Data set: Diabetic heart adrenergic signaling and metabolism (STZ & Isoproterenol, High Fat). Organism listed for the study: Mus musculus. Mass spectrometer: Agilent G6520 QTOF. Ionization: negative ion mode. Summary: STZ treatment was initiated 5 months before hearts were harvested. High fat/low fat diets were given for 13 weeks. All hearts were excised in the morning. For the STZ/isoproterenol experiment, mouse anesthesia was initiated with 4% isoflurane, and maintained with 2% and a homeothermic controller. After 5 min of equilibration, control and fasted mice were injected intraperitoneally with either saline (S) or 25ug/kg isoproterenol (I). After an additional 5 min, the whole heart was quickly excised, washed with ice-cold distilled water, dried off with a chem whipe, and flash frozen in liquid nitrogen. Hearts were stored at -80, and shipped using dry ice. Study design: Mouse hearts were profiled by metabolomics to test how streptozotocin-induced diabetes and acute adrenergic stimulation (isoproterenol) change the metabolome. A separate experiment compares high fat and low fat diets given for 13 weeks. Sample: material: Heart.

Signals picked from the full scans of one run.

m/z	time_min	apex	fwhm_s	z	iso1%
504.261	15.28	1.3e3	13	-	-
233.024	15.28	1.2e3	10	-	-
259.909	15.28	7.0e2	18	-	-
443.116	15.30	1.2e3	11	-	-
699.350	15.30	7.7e2	9	-	-
511.270	15.30	6.6e2	10	-	-
478.280	15.30	6.5e2	12	-	-
196.981	15.32	1.0e3	116	-	-
431.163	15.32	6.8e2	11	-	-
446.227	15.33	9.7e2	12	-	-
591.301	15.33	7.4e2	23	-	-
636.329	15.35	8.2e2	63	-	-
1121.975	15.37	7.5e2	102	-	-
499.254	15.38	1.1e3	30	-	-
316.046	15.38	9.5e2	37	-	-
619.309	15.38	8.2e2	14	-	-
521.087	15.38	7.1e2	40	-	-
729.324	15.38	6.6e2	58	-	-
464.253	15.38	6.6e2	10	-	-
195.799	15.38	6.6e2	41	-	-
459.278	15.40	1.3e3	24	-	-
419.255	15.40	1.0e3	9	-	-
502.235	15.40	7.8e2	7	-	-
485.236	15.40	7.0e2	9	-	-
709.321	15.40	6.8e2	71	-	-
252.999	15.41	1.0e3	10	-	-
828.955	15.41	8.6e2	125	-	-
288.051	15.41	7.8e2	52	-	-
527.255	15.41	6.8e2	7	-	-
546.283	15.41	6.6e2	17	-	-
329.075	15.43	1.1e3	13	-	-
391.230	15.43	8.8e2	29	-	-
565.278	15.43	8.1e2	17	-	-
663.323	15.43	7.2e2	10	-	-
643.335	15.43	7.0e2	19	-	-
116.953	15.45	1.2e3	22	-	-
326.008	15.45	1.1e3	51	-	-
532.290	15.45	8.9e2	18	-	-
474.236	15.46	9.7e2	10	-	-
257.910	15.46	9.6e2	62	-	-
211.916	15.46	7.2e2	8	-	-
291.084	15.48	7.5e2	35	-	-
445.235	15.50	8.2e2	6	-	-
318.128	15.50	6.6e2	45	-	-
372.113	15.50	6.4e2	24	-	-
270.888	15.51	8.0e2	8	-	-
471.233	15.51	7.5e2	21	-	-
442.118	15.51	7.0e2	31	-	-
448.253	15.53	1.2e3	31	-	-
436.256	15.53	9.2e2	16	-	-
607.347	15.55	1.1e3	15	-	-
485.245	15.55	8.8e2	14	-	-
257.803	15.55	8.0e2	18	-	-
653.337	15.55	8.0e2	15	-	-
619.317	15.55	7.8e2	26	-	-
248.030	15.55	7.6e2	25	-	-
208.060	15.55	7.0e2	7	-	-
421.206	15.55	6.4e2	13	-	-
276.035	15.56	1.2e3	68	-	-
529.269	15.56	1.2e3	10	-	-
275.089	15.56	1.0e3	21	-	-
460.214	15.56	9.3e2	10	-	-
259.908	15.56	7.2e2	7	-	-
293.874	15.56	6.8e2	27	-	-
514.263	15.56	6.7e2	12	-	-
402.986	15.58	6.7e2	10	-	-
326.010	15.60	9.6e2	11	-	-
546.292	15.60	8.4e2	11	-	-
543.269	15.60	7.4e2	9	-	-
391.238	15.60	7.1e2	7	-	-
579.303	15.61	7.5e2	10	-	-
409.256	15.61	7.1e2	9	-	-
328.940	15.61	6.6e2	21	-	-
446.223	15.65	9.6e2	32	-	-
637.313	15.65	8.9e2	11	-	-
415.260	15.65	7.9e2	31	-	-
519.260	15.65	7.7e2	6	-	-
341.017	15.65	6.8e2	13	-	-
233.033	15.66	1.1e3	15	-	-
527.253	15.66	7.9e2	19	-	-
132.985	15.66	7.7e2	9	-	-
545.265	15.66	7.0e2	29	-	-
675.337	15.66	6.7e2	9	-	-
637.322	15.68	1.1e3	38	-	-
289.892	15.68	9.6e2	87	-	-
136.879	15.68	9.0e2	12	-	-
177.024	15.68	8.8e2	33	-	-
274.865	15.68	8.3e2	85	-	-
375.161	15.68	7.6e2	18	-	-
262.996	15.68	7.4e2	10	-	-
333.150	15.68	7.1e2	5	-	-
294.872	15.70	6.8e2	35	-	-
477.244	15.71	1.2e3	22	-	-
673.338	15.71	1.2e3	10	-	-
259.966	15.71	8.1e2	43	-	-
991.910	15.71	7.7e2	55	-	-
195.892	15.71	7.4e2	30	-	-
259.906	15.71	7.0e2	30	-	-
591.296	15.71	6.8e2	17	-	-
276.032	15.73	1.0e3	12	-	-
465.234	15.73	1.0e3	21	-	-
252.996	15.73	9.8e2	11	-	-
543.259	15.73	6.9e2	12	-	-
275.038	15.75	6.6e2	23	-	-
531.268	15.78	1.0e3	27	-	-
499.251	15.78	8.5e2	11	-	-
402.979	15.78	8.4e2	59	-	-
261.112	15.78	7.4e2	36	-	-
389.105	15.80	9.5e2	49	-	-
516.265	15.80	8.0e2	9	-	-
390.112	15.80	7.8e2	27	-	-
727.330	15.80	6.5e2	72	-	-
446.214	15.81	9.3e2	12	-	-
332.098	15.81	7.3e2	24	-	-
465.106	15.81	6.6e2	7	-	-
1159.945	15.83	8.8e2	119	-	-
442.111	15.83	8.1e2	10	-	-
431.255	15.83	7.8e2	15	-	-
493.225	15.83	7.2e2	12	-	-
460.211	15.83	7.1e2	17	-	-
253.001	15.85	1.1e3	9	-	-
618.320	15.85	9.2e2	23	-	-
248.958	15.85	9.2e2	41	-	-
211.918	15.85	6.5e2	24	-	-
529.260	15.86	1.1e3	6	-	-
465.229	15.86	9.8e2	14	-	-
406.226	15.86	8.6e2	79	-	-
288.051	15.86	8.3e2	32	-	-
293.875	15.86	8.3e2	39	-	-
346.075	15.86	7.8e2	89	-	-
458.193	15.86	6.5e2	4	-	-
270.887	15.88	9.0e2	10	-	-
443.112	15.88	8.9e2	26	-	-
436.257	15.88	7.2e2	9	-	-
415.259	15.88	7.0e2	5	-	-
546.293	15.88	6.5e2	5	-	-
563.325	15.88	6.5e2	22	-	-
420.219	15.90	8.4e2	23	-	-
316.046	15.90	8.3e2	32	-	-
333.090	15.90	7.0e2	7	-	-
326.008	15.91	1.1e3	20	-	-
474.243	15.91	9.1e2	9	-	-
674.333	15.91	7.4e2	89	-	-
372.110	15.91	6.5e2	11	-	-
304.045	15.93	7.3e2	9	-	-
547.275	15.93	6.7e2	7	-	-
275.090	15.96	1.1e3	28	-	-
271.084	15.96	7.3e2	25	-	-
120.029	15.96	6.5e2	22	-	-
366.864	15.98	1.1e3	13	-	-
257.909	15.98	9.4e2	14	-	-
591.291	15.98	7.4e2	22	-	-
294.874	15.98	7.3e2	33	-	-
291.087	15.98	7.0e2	8	-	-
431.152	15.98	7.0e2	18	-	-
517.258	16.00	1.3e3	27	-	-
485.241	16.00	9.0e2	37	-	-
579.301	16.00	7.0e2	38	-	-
329.076	16.01	1.0e3	56	-	-
532.287	16.01	9.5e2	19	-	-
514.259	16.01	9.5e2	6	-	-
527.258	16.01	7.8e2	13	-	-
334.116	16.01	6.9e2	10	-	-
317.078	16.03	1.2e3	34	-	-
321.178	16.03	1.1e3	139	-	-
405.134	16.03	8.5e2	8	-	-
639.304	16.03	8.2e2	17	-	-
511.272	16.03	7.3e2	27	-	-
661.347	16.03	6.9e2	12	-	-
252.988	16.04	1.0e3	11	-	-
582.341	16.04	9.3e2	56	-	-
208.058	16.04	6.4e2	19	-	-
1004.971	16.06	7.4e2	63	-	-
458.199	16.08	7.3e2	12	-	-
256.948	16.08	6.8e2	13	-	-
490.268	16.09	1.2e3	14	-	-
312.889	16.09	1.0e3	42	-	-
283.247	16.11	8.3e2	72	-	-
270.883	16.11	7.8e2	14	-	-
514.271	16.11	6.7e2	7	-	-
419.256	16.13	1.0e3	21	-	-
486.228	16.13	9.6e2	37	-	-
828.949	16.13	7.6e2	6	-	-
318.127	16.13	6.9e2	26	-	-
248.029	16.14	9.1e2	29	-	-
531.276	16.14	8.7e2	9	-	-
661.341	16.14	7.9e2	119	-	-
699.346	16.14	7.5e2	25	-	-
543.270	16.14	7.2e2	9	-	-
361.162	16.14	7.0e2	9	-	-
663.327	16.14	7.0e2	30	-	-
278.137	16.16	9.2e2	17	-	-
431.250	16.16	8.3e2	17	-	-
442.115	16.16	6.4e2	33	-	-
529.264	16.18	1.1e3	31	-	-
405.140	16.18	1.1e3	40	-	-
431.162	16.18	7.1e2	6	-	-
297.806	16.18	6.7e2	148	-	-
675.330	16.18	6.6e2	24	-	-
248.957	16.19	7.5e2	18	-	-
514.260	16.19	6.8e2	8	-	-
544.272	16.19	6.7e2	32	-	-
260.906	16.21	6.6e2	10	-	-
195.023	16.21	6.5e2	21	-	-
253.000	16.23	1.2e3	13	-	-
326.008	16.23	1.1e3	17	-	-
671.305	16.24	9.8e2	77	-	-
402.117	16.24	9.6e2	36	-	-
391.234	16.24	7.6e2	8	-	-
506.272	16.24	6.6e2	9	-	-
275.086	16.26	9.2e2	12	-	-
565.264	16.26	7.5e2	12	-	-
401.178	16.26	7.4e2	29	-	-
415.259	16.26	6.7e2	32	-	-
170.822	16.28	8.7e2	40	-	-
460.278	16.28	6.9e2	11	-	-
195.897	16.28	6.8e2	9	-	-
261.113	16.29	7.6e2	25	-	-
176.891	16.29	7.3e2	10	-	-
451.276	16.29	6.8e2	17	-	-
146.018	16.31	9.2e2	52	-	-
290.889	16.31	8.8e2	83	-	-
531.268	16.33	8.5e2	21	-	-
828.958	16.33	7.3e2	30	-	-
192.058	16.33	7.1e2	34	-	-
504.279	16.34	1.3e3	13	-	-
138.930	16.34	1.0e3	41	-	-
464.255	16.34	8.8e2	21	-	-
507.229	16.34	7.5e2	6	-	-
233.033	16.36	1.2e3	8	-	-
409.259	16.36	9.2e2	55	-	-
317.082	16.36	9.0e2	5	-	-
176.969	16.36	7.0e2	7	-	-
347.193	16.38	1.1e3	126	-	-
607.345	16.38	8.7e2	38	-	-
474.246	16.38	8.7e2	8	-	-
432.243	16.39	1.2e3	156	-	-
505.251	16.39	1.2e3	10	-	-
235.098	16.39	7.7e2	19	-	-
431.256	16.39	6.6e2	18	-	-
375.157	16.39	6.5e2	26	-	-
257.911	16.41	1.0e3	47	-	-
1159.947	16.41	8.8e2	129	-	-
471.239	16.41	7.9e2	13	-	-
402.116	16.41	7.6e2	12	-	-
195.019	16.41	7.4e2	17	-	-
278.140	16.43	1.1e3	13	-	-
271.085	16.43	7.6e2	18	-	-
211.918	16.43	7.2e2	11	-	-
418.212	16.44	1.1e3	18	-	-
290.892	16.44	9.3e2	12	-	-
460.208	16.44	8.0e2	13	-	-
294.873	16.44	7.3e2	5	-	-
285.079	16.44	6.7e2	10	-	-
525.311	16.46	7.2e2	4	-	-
304.046	16.48	7.2e2	29	-	-
479.248	16.48	6.7e2	21	-	-
262.991	16.49	1.2e3	95	-	-
365.207	16.49	1.2e3	137	-	-
465.227	16.49	1.1e3	43	-	-
532.289	16.49	9.0e2	42	-	-
248.031	16.49	8.4e2	29	-	-
361.168	16.49	8.3e2	17	-	-
521.087	16.49	6.9e2	10	-	-
259.961	16.49	6.7e2	10	-	-
197.794	16.49	6.4e2	29	-	-
252.992	16.51	8.6e2	10	-	-
711.909	16.51	7.3e2	219	-	-
346.861	16.51	7.2e2	48	-	-
347.195	16.53	9.7e2	8	-	-
618.318	16.53	7.3e2	40	-	-
403.160	16.53	6.6e2	12	-	-
278.138	16.54	1.1e3	36	-	-
259.907	16.54	8.0e2	22	-	-
160.833	16.54	6.4e2	5	-	-
141.006	16.56	9.4e2	82	-	-
293.872	16.56	7.6e2	16	-	-
446.218	16.59	9.9e2	9	-	-
591.301	16.59	7.3e2	26	-	-
517.255	16.61	1.2e3	26	-	-
472.228	16.61	1.2e3	38	-	-
603.932	16.61	9.2e2	102	-	-
317.082	16.61	8.5e2	14	-	-
304.152	16.63	9.3e2	33	-	-
446.227	16.63	9.1e2	13	-	-
270.889	16.63	8.5e2	9	-	-
132.982	16.63	8.3e2	30	-	-
332.108	16.63	6.8e2	6	-	-
475.271	16.64	1.2e3	27	-	-
448.254	16.64	1.1e3	35	-	-
436.262	16.64	7.1e2	32	-	-
390.110	16.66	8.9e2	65	-	-
346.079	16.66	6.4e2	11	-	-
188.928	16.68	1.1e3	6	-	-
464.258	16.68	9.0e2	14	-	-
255.219	16.68	8.4e2	37	-	-
514.258	16.68	7.8e2	15	-	-
403.172	16.68	6.8e2	10	-	-
607.335	16.68	6.6e2	6	-	-
419.258	16.69	1.0e3	9	-	-
248.959	16.69	9.1e2	48	-	-
445.242	16.69	8.8e2	11	-	-
505.264	16.72	1.0e3	11	-	-
391.227	16.72	8.1e2	7	-	-
293.877	16.72	7.8e2	12	-	-
160.830	16.72	7.6e2	40	-	-
291.082	16.72	6.7e2	43	-	-
217.088	16.74	7.0e2	43	-	-
331.084	16.76	9.7e2	36	-	-
333.160	16.76	8.0e2	9	-	-
460.206	16.76	7.1e2	10	-	-
486.231	16.77	9.4e2	49	-	-
493.222	16.77	8.2e2	11	-	-
370.850	16.77	7.0e2	28	-	-
533.282	16.77	6.4e2	6	-	-
137.925	16.79	7.2e2	22	-	-
195.895	16.79	6.6e2	6	-	-
442.122	16.79	6.4e2	14	-	-
361.170	16.81	6.8e2	8	-	-
675.327	16.81	6.4e2	21	-	-
727.329	16.82	7.8e2	17	-	-
341.014	16.82	7.7e2	31	-	-
346.863	16.82	7.7e2	19	-	-
311.889	16.82	7.1e2	14	-	-
290.890	16.84	1.0e3	65	-	-
991.909	16.84	6.8e2	20	-	-
259.907	16.84	6.7e2	9	-	-
499.254	16.86	1.1e3	74	-	-
431.158	16.87	8.5e2	39	-	-
431.257	16.87	8.3e2	6	-	-
519.252	16.87	7.5e2	10	-	-
697.317	16.87	7.3e2	34	-	-
607.343	16.87	6.7e2	13	-	-
479.248	16.89	6.8e2	15	-	-
475.273	16.91	1.2e3	21	-	-
293.873	16.91	9.4e2	14	-	-
402.120	16.91	8.1e2	18	-	-
436.260	16.91	7.2e2	22	-	-
316.046	16.91	6.8e2	28	-	-
607.352	16.92	9.9e2	29	-	-
418.218	16.92	9.4e2	10	-	-
396.844	16.92	7.1e2	8	-	-
230.905	16.94	7.9e2	8	-	-
401.178	16.94	6.5e2	27	-	-
531.269	16.96	1.0e3	10	-	-
192.057	16.96	7.6e2	63	-	-
485.249	16.96	7.0e2	8	-	-
543.270	16.96	6.9e2	11	-	-
431.252	16.97	7.9e2	6	-	-
276.038	16.99	8.5e2	16	-	-
500.244	16.99	7.2e2	11	-	-
150.931	16.99	6.8e2	6	-	-
464.252	17.01	1.0e3	31	-	-
389.105	17.01	8.2e2	15	-	-
511.282	17.01	7.7e2	35	-	-
637.318	17.02	1.1e3	71	-	-
317.077	17.02	8.6e2	31	-	-
177.025	17.02	8.1e2	27	-	-
138.931	17.02	8.0e2	12	-	-
984.962	17.02	7.8e2	29	-	-
253.002	17.04	1.2e3	7	-	-
472.225	17.04	1.0e3	14	-	-
404.211	17.06	1.1e3	13	-	-
256.943	17.06	8.1e2	11	-	-
527.251	17.06	7.6e2	15	-	-
603.929	17.06	6.6e2	11	-	-
451.285	17.06	6.6e2	5	-	-
507.220	17.06	6.5e2	9	-	-
499.258	17.07	9.1e2	6	-	-
346.859	17.07	6.8e2	31	-	-
445.237	17.09	7.4e2	10	-	-
255.218	17.11	8.0e2	43	-	-
333.157	17.11	7.4e2	8	-	-
328.943	17.11	6.7e2	16	-	-
275.087	17.12	1.1e3	8	-	-
448.247	17.12	1.0e3	6	-	-
331.090	17.12	9.5e2	8	-	-
402.979	17.12	8.6e2	33	-	-
591.295	17.12	7.2e2	25	-	-
419.254	17.14	1.1e3	6	-	-
375.156	17.14	7.5e2	11	-	-
162.830	17.14	6.5e2	11	-	-
525.314	17.16	7.0e2	14	-	-
389.111	17.16	7.0e2	7	-	-
479.240	17.16	6.8e2	9	-	-
326.010	17.17	1.2e3	46	-	-
293.872	17.17	9.8e2	9	-	-
365.212	17.17	9.3e2	24	-	-
259.908	17.17	8.1e2	34	-	-
346.075	17.17	8.1e2	50	-	-
211.918	17.17	7.5e2	63	-	-
176.036	17.19	1.2e3	8	-	-
472.230	17.19	1.1e3	43	-	-
374.122	17.19	6.4e2	33	-	-
448.254	17.21	9.5e2	14	-	-
828.955	17.21	7.8e2	59	-	-
516.261	17.21	7.6e2	23	-	-
256.946	17.21	7.5e2	15	-	-
361.169	17.21	7.2e2	7	-	-
991.916	17.21	6.9e2	16	-	-
